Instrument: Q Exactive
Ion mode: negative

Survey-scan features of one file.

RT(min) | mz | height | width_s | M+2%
4.90 | 409.051 | 4.6e4 | 49 | -
4.90 | 82.030 | 4.4e4 | 19 | -
4.93 | 115.004 | 5.8e5 | 21 | -
4.93 | 319.049 | 1.7e5 | 46 | -
4.93 | 125.900 | 9.0e4 | 18 | -
4.93 | 88.041 | 8.3e4 | 55 | -
4.93 | 191.011 | 6.7e4 | 13 | -
4.93 | 194.869 | 4.7e4 | 27 | -
4.95 | 551.106 | 7.6e4 | 65 | -
4.95 | 841.158 | 2.5e5 | 42 | -
4.95 | 344.032 | 1.4e5 | 51 | -
4.95 | 840.161 | 1.2e5 | 39 | -
4.95 | 915.192 | 6.8e4 | 40 | -
4.95 | 469.120 | 5.5e4 | 30 | -
4.95 | 125.036 | 5.2e4 | 36 | -
4.95 | 84.046 | 5.2e4 | 48 | -
4.95 | 94.030 | 4.6e4 | 28 | -
4.97 | 447.096 | 7.9e4 | 63 | -
4.97 | 428.069 | 6.2e4 | 35 | -
4.98 | 98.025 | 2.1e5 | 137 | -
4.98 | 137.941 | 7.7e4 | 70 | -
4.98 | 371.975 | 7.3e4 | 30 | -
4.98 | 113.025 | 6.8e4 | 106 | -
4.98 | 171.067 | 5.8e4 | 75 | -
4.98 | 129.059 | 5.7e4 | 7 | -
4.98 | 145.051 | 5.7e4 | 12 | -
4.98 | 199.025 | 5.5e4 | 34 | -
4.98 | 157.015 | 5.3e4 | 27 | -
4.98 | 107.934 | 5.1e4 | 28 | -
4.98 | 215.057 | 4.8e4 | 13 | -
4.98 | 98.967 | 4.1e4 | 6 | -
5.00 | 345.028 | 5.3e5 | 62 | -
5.00 | 146.046 | 3.1e5 | 72 | -
5.00 | 171.078 | 2.2e5 | 22 | -
5.00 | 259.046 | 1.7e5 | 30 | -
5.00 | 245.078 | 7.1e4 | 18 | -
5.03 | 431.063 | 7.3e4 | 37 | -
5.03 | 900.180 | 6.3e4 | 22 | -
5.03 | 128.980 | 4.7e4 | 18 | -
5.03 | 145.020 | 4.2e4 | 6 | -
5.03 | 196.867 | 4.1e4 | 15 | -
5.05 | 236.005 | 1.3e5 | 25 | -
5.05 | 129.015 | 9.1e4 | 19 | -
5.05 | 101.036 | 7.0e4 | 100 | -
5.05 | 100.986 | 6.9e4 | 76 | -
5.05 | 795.150 | 6.4e4 | 36 | -
5.05 | 125.025 | 5.3e4 | 48 | -
5.05 | 127.999 | 4.1e4 | 13 | -
5.08 | 143.035 | 6.2e4 | 64 | -
5.08 | 713.124 | 4.4e4 | 13 | -
5.08 | 112.999 | 4.3e4 | 36 | -
5.13 | 125.900 | 6.9e4 | 13 | -
5.13 | 129.059 | 5.5e4 | 9 | -
5.15 | 293.998 | 7.2e4 | 54 | -
5.15 | 372.972 | 1.9e5 | 47 | -
5.17 | 347.043 | 1.2e5 | 27 | -
5.20 | 277.021 | 2.4e5 | 25 | -
5.20 | 128.981 | 7.4e4 | 21 | -
5.20 | 228.052 | 5.0e4 | 10 | -
5.20 | 190.950 | 5.0e4 | 13 | -
5.20 | 103.999 | 4.8e4 | 33 | -
5.20 | 104.007 | 4.4e4 | 25 | -
5.20 | 174.041 | 4.2e4 | 10 | -
5.23 | 191.011 | 8.0e4 | 24 | -
5.23 | 131.085 | 5.0e4 | 27 | -
5.25 | 291.053 | 1.2e5 | 24 | -
5.25 | 343.053 | 8.5e4 | 28 | -
5.28 | 128.036 | 5.6e5 | 155 | -
5.28 | 294.994 | 2.4e5 | 58 | -
5.28 | 86.025 | 1.1e5 | 75 | -
5.28 | 129.014 | 1.1e5 | 13 | -
5.28 | 318.065 | 6.8e4 | 32 | -
5.28 | 103.040 | 4.6e4 | 25 | -
5.28 | 576.077 | 4.1e4 | 46 | -
5.30 | 191.011 | 8.5e4 | 19 | -
5.30 | 188.021 | 6.6e4 | 37 | -
5.30 | 96.009 | 5.8e4 | 36 | -
5.30 | 185.082 | 5.8e4 | 76 | -
5.30 | 210.983 | 4.6e4 | 15 | -
5.30 | 290.057 | 4.5e4 | 6 | -
5.30 | 129.026 | 4.4e4 | 10 | -
5.33 | 130.993 | 6.1e4 | 57 | -
5.33 | 303.498 | 4.8e4 | 6 | -
5.35 | 260.029 | 1.2e5 | 27 | -
5.35 | 157.015 | 4.1e4 | 19 | -
5.38 | 114.020 | 2.6e5 | 110 | -
5.38 | 112.041 | 4.8e4 | 43 | -
5.38 | 207.015 | 4.4e4 | 12 | -
5.38 | 83.025 | 4.3e4 | 39 | -
5.38 | 129.039 | 4.1e4 | 9 | -
5.40 | 407.065 | 2.7e5 | 3 | -
5.40 | 376.070 | 1.7e5 | 3 | -
5.40 | 420.060 | 1.3e5 | 3 | -
5.40 | 335.080 | 8.7e4 | 4 | -
5.40 | 130.051 | 8.6e4 | 4 | -
5.40 | 172.958 | 6.0e4 | 15 | -
5.40 | 261.006 | 5.8e4 | 6 | -
5.40 | 125.900 | 5.2e4 | 15 | -
5.40 | 145.009 | 5.0e4 | 13 | -
5.40 | 406.068 | 4.9e4 | 4 | -
5.40 | 104.036 | 4.3e4 | 16 | -
5.40 | 453.070 | 4.2e4 | 4 | -
5.43 | 107.934 | 4.5e4 | 7 | -
5.43 | 520.072 | 4.4e4 | 24 | -
5.45 | 87.020 | 4.1e4 | 28 | -
5.47 | 391.054 | 6.8e4 | 37 | -
5.50 | 519.068 | 1.1e5 | 30 | -
5.50 | 128.981 | 8.1e4 | 12 | -
5.50 | 378.049 | 6.5e4 | 43 | -
5.50 | 94.030 | 5.1e4 | 7 | -
5.53 | 196.867 | 6.2e4 | 12 | -
5.53 | 190.008 | 6.1e4 | 13 | -
5.53 | 577.124 | 5.0e4 | 18 | -
5.53 | 536.095 | 4.2e4 | 27 | -
5.55 | 379.034 | 4.9e5 | 23 | -
5.55 | 87.009 | 4.9e5 | 6 | -
5.55 | 461.075 | 1.4e5 | 16 | -
5.55 | 361.023 | 1.2e5 | 39 | -
5.55 | 129.014 | 1.2e5 | 16 | -
5.55 | 422.047 | 1.2e5 | 10 | -
5.55 | 125.900 | 8.6e4 | 7 | -
5.55 | 191.089 | 7.1e4 | 7 | -
5.55 | 346.031 | 6.5e4 | 6 | -
5.55 | 433.081 | 6.5e4 | 24 | -
5.55 | 306.052 | 4.5e4 | 7 | -
5.55 | 305.033 | 4.4e4 | 4 | -
5.55 | 238.979 | 4.3e4 | 22 | -
5.55 | 135.045 | 4.1e4 | 9 | -
5.58 | 109.041 | 5.0e4 | 52 | -
5.58 | 481.025 | 4.6e4 | 9 | -
5.58 | 88.041 | 4.3e4 | 12 | -
5.60 | 231.051 | 4.9e4 | 6 | -
5.60 | 127.898 | 4.6e4 | 7 | -
5.63 | 243.051 | 8.9e4 | 26 | -
5.63 | 243.013 | 6.9e4 | 11 | -
5.63 | 171.041 | 6.3e4 | 19 | -
5.65 | 191.011 | 1.6e5 | 19 | -
5.65 | 136.101 | 1.2e5 | 55 | -
5.65 | 125.901 | 9.5e4 | 12 | -
5.65 | 380.037 | 5.4e4 | 13 | -
5.65 | 374.055 | 5.0e4 | 6 | -
5.65 | 350.043 | 4.3e4 | 9 | -
5.68 | 129.015 | 1.6e5 | 7 | -
5.68 | 388.023 | 4.2e4 | 21 | -
5.70 | 191.028 | 9.8e4 | 37 | -
5.73 | 191.029 | 1.4e5 | 30 | -
5.73 | 129.030 | 1.3e5 | 34 | -
5.73 | 244.047 | 8.4e4 | 29 | -
5.73 | 209.067 | 6.9e4 | 19 | -
5.73 | 313.018 | 6.6e4 | 21 | -
5.73 | 260.034 | 6.2e4 | 6 | -
5.75 | 261.062 | 2.0e5 | 30 | -
5.75 | 159.030 | 1.9e5 | 27 | -
5.75 | 126.020 | 9.8e4 | 76 | -
5.75 | 94.030 | 8.3e4 | 46 | -
5.77 | 129.014 | 2.1e5 | 6 | -
5.77 | 417.030 | 1.4e5 | 51 | -
5.77 | 292.032 | 1.1e5 | 4 | -
5.77 | 194.991 | 9.2e4 | 12 | -
5.77 | 143.072 | 7.1e4 | 7 | -
5.77 | 201.041 | 6.8e4 | 31 | -
5.77 | 194.869 | 6.7e4 | 24 | -
5.77 | 214.833 | 4.8e4 | 27 | -
5.80 | 72.993 | 2.3e5 | 106 | -
5.80 | 191.011 | 2.1e5 | 10 | -
5.80 | 156.031 | 1.3e5 | 45 | -
5.80 | 171.030 | 9.1e4 | 28 | -
5.80 | 173.001 | 8.9e4 | 7 | -
5.80 | 130.051 | 7.3e4 | 10 | -
5.80 | 72.017 | 6.5e4 | 12 | -
5.80 | 404.065 | 5.8e4 | 21 | -
5.80 | 154.088 | 5.1e4 | 10 | -
5.80 | 391.054 | 4.6e4 | 9 | -
5.80 | 421.080 | 4.5e4 | 3 | -
5.80 | 205.160 | 4.4e4 | 9 | -
5.80 | 464.086 | 4.2e4 | 4 | -
5.82 | 73.030 | 2.8e5 | 10 | -
5.82 | 406.044 | 1.9e5 | 78 | -
5.82 | 389.053 | 1.8e5 | 55 | -
5.82 | 293.052 | 1.6e5 | 54 | -
5.82 | 160.062 | 1.4e5 | 81 | -
5.82 | 237.026 | 1.1e5 | 9 | -
5.82 | 397.064 | 5.5e4 | 10 | -
5.82 | 436.043 | 4.6e4 | 12 | -
5.82 | 216.020 | 4.4e4 | 7 | -
5.85 | 191.029 | 2.2e5 | 10 | -
5.85 | 393.038 | 2.1e5 | 38 | -
5.85 | 191.091 | 1.4e5 | 10 | -
5.85 | 313.005 | 9.1e4 | 4 | -
5.85 | 336.034 | 8.6e4 | 16 | -
5.85 | 112.004 | 8.1e4 | 19 | -
5.85 | 325.019 | 6.7e4 | 22 | -
5.85 | 318.019 | 6.3e4 | 12 | -
5.85 | 192.040 | 5.9e4 | 7 | -
5.85 | 174.017 | 5.0e4 | 9 | -
5.85 | 384.983 | 4.9e4 | 6 | -
5.85 | 505.101 | 4.3e4 | 15 | -
5.85 | 272.944 | 4.1e4 | 6 | -
5.87 | 373.023 | 5.0e5 | 40 | -
5.87 | 392.048 | 3.9e5 | 30 | -
